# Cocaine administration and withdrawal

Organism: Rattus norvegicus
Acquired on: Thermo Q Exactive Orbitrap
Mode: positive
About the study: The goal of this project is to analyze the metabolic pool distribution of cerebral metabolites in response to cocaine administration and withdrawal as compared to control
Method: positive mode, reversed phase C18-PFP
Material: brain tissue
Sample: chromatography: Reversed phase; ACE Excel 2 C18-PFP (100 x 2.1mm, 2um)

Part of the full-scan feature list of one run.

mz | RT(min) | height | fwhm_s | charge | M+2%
535.7 | 2.82 | 3.1e4 | 3 | - | -
393.3 | 2.83 | 5.5e4 | 2 | - | -
873.5 | 2.83 | 5.0e4 | 3 | - | -
564.2 | 2.83 | 4.1e4 | 2 | - | -
600.6 | 2.83 | 3.1e4 | 4 | 1 | -
522.5 | 2.83 | 2.9e4 | 4 | - | -
606.0 | 2.83 | 2.9e4 | 3 | - | -
792.1 | 2.83 | 2.9e4 | 6 | - | -
969.6 | 2.83 | 1.0e5 | 1 | - | -
673.0 | 2.83 | 9.8e4 | 2 | 1 | -
546.0 | 2.83 | 8.5e4 | 3 | - | -
371.2 | 2.83 | 6.3e4 | 2 | - | -
897.6 | 2.83 | 4.9e4 | 3 | - | -
950.2 | 2.83 | 4.7e4 | 4 | - | -
693.5 | 2.83 | 4.0e4 | 4 | - | -
664.9 | 2.83 | 3.9e4 | 4 | 1 | -
459.0 | 2.83 | 2.9e4 | 2 | - | -
655.6 | 2.84 | 1.2e5 | 2 | - | -
652.1 | 2.84 | 8.9e4 | 7 | - | -
574.6 | 2.84 | 7.4e4 | 2 | - | -
167.1 | 2.84 | 6.6e4 | 12 | - | -
340.3 | 2.84 | 6.1e4 | 3 | 1 | -
768.1 | 2.84 | 4.9e4 | 3 | 1 | -
561.3 | 2.84 | 4.8e4 | 4 | - | -
762.0 | 2.84 | 4.6e4 | 3 | 1 | -
216.0 | 2.84 | 4.5e4 | 2 | - | -
430.3 | 2.84 | 4.4e4 | 2 | - | -
486.3 | 2.84 | 3.9e4 | 2 | - | -
455.0 | 2.84 | 3.5e4 | 2 | - | -
522.0 | 2.84 | 3.1e4 | 4 | - | -
206.4 | 2.84 | 2.9e4 | 3 | - | -
229.1 | 2.84 | 2.9e4 | 2 | - | -
813.1 | 2.84 | 2.8e4 | 3 | - | -
605.3 | 2.85 | 9.0e4 | 2 | - | -
454.3 | 2.85 | 5.9e4 | 3 | - | -
524.1 | 2.85 | 5.6e4 | 2 | - | -
610.1 | 2.85 | 5.5e4 | 3 | 1 | -
562.2 | 2.85 | 3.6e4 | 3 | - | -
872.5 | 2.85 | 3.2e4 | 3 | - | -
841.4 | 2.85 | 3.1e4 | 5 | - | -
868.9 | 2.85 | 2.9e4 | 3 | - | -
636.9 | 2.85 | 2.8e4 | 2 | - | -
733.1 | 2.85 | 2.8e4 | 4 | 1 | -
694.0 | 2.85 | 4.5e4 | 3 | - | -
236.1 | 2.85 | 4.3e4 | 2 | - | -
315.2 | 2.85 | 3.2e4 | 2 | - | -
635.5 | 2.86 | 9.2e4 | 5 | - | -
709.7 | 2.86 | 4.5e4 | 4 | - | -
694.7 | 2.86 | 3.8e4 | 4 | - | -
276.2 | 2.86 | 3.7e4 | 2 | - | -
162.1 | 2.86 | 3.6e4 | 7 | - | -
896.8 | 2.86 | 3.5e4 | 4 | - | -
521.6 | 2.86 | 3.0e4 | 3 | - | -
595.0 | 2.87 | 9.8e4 | 3 | - | -
339.2 | 2.87 | 8.8e4 | 2 | - | -
333.2 | 2.87 | 4.8e4 | 2 | - | -
532.4 | 2.87 | 4.1e4 | 5 | - | -
633.0 | 2.87 | 4.1e4 | 2 | - | -
796.9 | 2.87 | 3.0e4 | 3 | - | -
842.4 | 2.87 | 2.8e4 | 2 | - | -
658.8 | 2.87 | 2.8e4 | 7 | - | -
399.3 | 2.87 | 8.8e4 | 2 | - | -
508.2 | 2.87 | 8.3e4 | 3 | - | -
861.2 | 2.87 | 8.2e4 | 3 | 1 | -
717.4 | 2.87 | 8.2e4 | 4 | 1 | -
769.8 | 2.87 | 4.7e4 | 2 | - | -
271.2 | 2.87 | 4.6e4 | 3 | - | -
846.9 | 2.87 | 4.5e4 | 3 | - | -
868.1 | 2.87 | 4.2e4 | 7 | - | -
484.7 | 2.87 | 3.4e4 | 2 | - | -
637.6 | 2.87 | 2.9e4 | 2 | - | -
860.7 | 2.88 | 1.1e5 | 3 | 1 | -
846.3 | 2.88 | 8.9e4 | 3 | - | -
890.5 | 2.88 | 6.3e4 | 3 | 1 | -
475.9 | 2.88 | 5.6e4 | 2 | 1 | -
806.0 | 2.88 | 4.8e4 | 5 | - | -
650.5 | 2.88 | 3.7e4 | 4 | - | -
461.4 | 2.88 | 3.5e4 | 3 | - | -
630.4 | 2.88 | 3.0e4 | 6 | - | -
997.8 | 2.88 | 3.0e4 | 3 | - | -
651.4 | 2.89 | 8.9e4 | 5 | - | -
547.0 | 2.89 | 6.2e4 | 3 | - | -
505.8 | 2.89 | 5.0e4 | 4 | - | -
537.9 | 2.89 | 4.1e4 | 3 | - | -
595.9 | 2.89 | 3.9e4 | 3 | - | -
738.5 | 2.89 | 3.7e4 | 7 | - | -
359.2 | 2.89 | 3.0e4 | 2 | - | -
914.1 | 2.89 | 2.8e4 | 5 | - | -
657.8 | 2.90 | 5.3e4 | 3 | - | -
519.2 | 2.90 | 4.7e4 | 2 | - | -
646.6 | 2.90 | 4.3e4 | 3 | - | -
829.4 | 2.90 | 3.3e4 | 7 | - | -
761.0 | 2.90 | 3.3e4 | 4 | - | -
278.2 | 2.90 | 3.0e4 | 2 | - | -
871.5 | 2.90 | 2.8e4 | 3 | - | -
668.6 | 2.90 | 2.8e4 | 3 | - | -
888.2 | 2.90 | 7.5e4 | 3 | - | -
500.7 | 2.90 | 6.8e4 | 3 | - | -
666.8 | 2.90 | 6.0e4 | 5 | - | -
760.4 | 2.90 | 5.8e4 | 4 | - | -
529.0 | 2.90 | 5.7e4 | 2 | 1 | -
314.2 | 2.90 | 5.7e4 | 2 | 1 | -
792.6 | 2.90 | 4.7e4 | 3 | - | -
695.4 | 2.90 | 4.7e4 | 3 | - | -
456.8 | 2.90 | 4.6e4 | 3 | - | -
797.1 | 2.90 | 3.6e4 | 2 | - | -
598.3 | 2.90 | 3.3e4 | 2 | - | -
241.2 | 2.90 | 3.1e4 | 3 | - | -
688.1 | 2.90 | 3.0e4 | 3 | - | -
888.8 | 2.90 | 2.8e4 | 2 | - | -
445.2 | 2.91 | 1.1e5 | 2 | 1 | -
661.8 | 2.91 | 8.7e4 | 3 | - | -
822.5 | 2.91 | 6.7e4 | 4 | - | -
605.6 | 2.91 | 6.1e4 | 3 | 1 | -
734.9 | 2.91 | 4.8e4 | 4 | - | -
851.8 | 2.91 | 3.5e4 | 3 | - | -
94.6 | 2.91 | 3.4e4 | 5 | - | -
751.6 | 2.91 | 3.3e4 | 2 | - | -
642.9 | 2.91 | 2.8e4 | 4 | - | -
667.7 | 2.92 | 6.9e4 | 3 | - | -
617.9 | 2.92 | 5.5e4 | 5 | - | -
645.6 | 2.92 | 4.6e4 | 3 | - | -
494.2 | 2.92 | 3.3e4 | 2 | - | -
223.1 | 2.92 | 3.0e4 | 4 | - | -
842.3 | 2.92 | 3.0e4 | 2 | - | -
947.5 | 2.92 | 2.9e4 | 6 | - | -
468.6 | 2.92 | 1.1e5 | 3 | 1 | -
820.2 | 2.92 | 1.0e5 | 3 | 1 | -
596.7 | 2.92 | 9.2e4 | 2 | - | -
822.0 | 2.92 | 6.6e4 | 2 | 1 | -
694.3 | 2.92 | 6.1e4 | 3 | - | -
659.6 | 2.92 | 4.9e4 | 6 | - | -
677.3 | 2.92 | 3.8e4 | 7 | - | -
686.6 | 2.92 | 3.1e4 | 3 | - | -
711.6 | 2.92 | 3.0e4 | 2 | - | -
685.8 | 2.92 | 3.0e4 | 4 | - | -
858.0 | 2.92 | 2.9e4 | 2 | - | -
624.2 | 2.93 | 1.3e5 | 5 | - | -
831.4 | 2.93 | 1.2e5 | 2 | - | -
755.8 | 2.93 | 7.9e4 | 5 | - | -
617.0 | 2.93 | 6.0e4 | 4 | - | -
679.0 | 2.93 | 5.7e4 | 2 | - | -
665.4 | 2.93 | 5.6e4 | 3 | 1 | -
834.3 | 2.93 | 5.1e4 | 3 | - | -
645.2 | 2.93 | 4.2e4 | 4 | - | -
727.2 | 2.93 | 4.2e4 | 4 | - | -
691.1 | 2.93 | 4.1e4 | 3 | - | -
668.4 | 2.93 | 4.0e4 | 5 | - | -
916.8 | 2.93 | 3.1e4 | 4 | - | -
699.2 | 2.93 | 2.8e4 | 3 | - | -
706.3 | 2.93 | 2.7e4 | 2 | - | -
567.1 | 2.94 | 1.2e5 | 3 | 1 | -
656.5 | 2.94 | 6.3e4 | 7 | - | -
890.3 | 2.94 | 5.6e4 | 2 | - | -
983.6 | 2.94 | 4.3e4 | 2 | - | -
973.9 | 2.94 | 4.3e4 | 2 | - | -
95.1 | 2.94 | 3.8e4 | 4 | - | -
893.8 | 2.94 | 3.6e4 | 6 | - | -
921.0 | 2.94 | 3.2e4 | 3 | - | -
915.6 | 2.94 | 2.7e4 | 3 | - | -
375.2 | 2.94 | 1.2e5 | 2 | 1 | -
878.7 | 2.94 | 9.2e4 | 2 | 1 | -
373.1 | 2.94 | 7.7e4 | 4 | - | -
828.1 | 2.94 | 6.3e4 | 4 | - | -
686.9 | 2.94 | 6.1e4 | 5 | - | -
735.4 | 2.94 | 4.5e4 | 2 | - | -
865.6 | 2.94 | 4.5e4 | 2 | - | -
887.6 | 2.94 | 4.3e4 | 2 | - | -
903.5 | 2.94 | 4.1e4 | 5 | - | -
980.8 | 2.94 | 3.9e4 | 5 | - | -
999.6 | 2.94 | 3.8e4 | 2 | - | -
979.8 | 2.94 | 3.7e4 | 5 | - | -
736.1 | 2.94 | 3.4e4 | 4 | - | -
807.2 | 2.94 | 3.3e4 | 5 | - | -
838.6 | 2.94 | 2.9e4 | 7 | - | -
778.6 | 2.94 | 2.8e4 | 4 | - | -
821.1 | 2.95 | 8.9e4 | 3 | - | -
950.9 | 2.95 | 5.9e4 | 4 | 1 | -
894.3 | 2.95 | 5.1e4 | 4 | - | -
885.2 | 2.95 | 4.6e4 | 3 | - | -
277.0 | 2.95 | 4.1e4 | 2 | - | -
956.1 | 2.95 | 4.1e4 | 4 | - | -
880.8 | 2.95 | 3.9e4 | 5 | - | -
413.7 | 2.95 | 3.8e4 | 2 | - | -
737.1 | 2.95 | 3.7e4 | 5 | - | -
930.1 | 2.95 | 3.6e4 | 6 | - | -
387.5 | 2.95 | 2.9e4 | 2 | - | -
625.9 | 2.95 | 2.7e4 | 6 | - | -
439.8 | 2.96 | 1.3e5 | 2 | - | -
441.8 | 2.96 | 1.1e5 | 2 | - | -
748.0 | 2.96 | 6.8e4 | 4 | - | -
275.3 | 2.96 | 5.1e4 | 2 | - | -
918.9 | 2.96 | 5.1e4 | 5 | 1 | -
772.4 | 2.96 | 4.7e4 | 4 | - | -
529.5 | 2.96 | 4.5e4 | 4 | - | -
974.3 | 2.96 | 3.3e4 | 2 | 1 | -
690.4 | 2.96 | 3.0e4 | 10 | - | -
972.4 | 2.96 | 1.2e5 | 4 | - | -
647.6 | 2.96 | 1.2e5 | 3 | - | -
749.6 | 2.96 | 1.1e5 | 3 | 1 | -
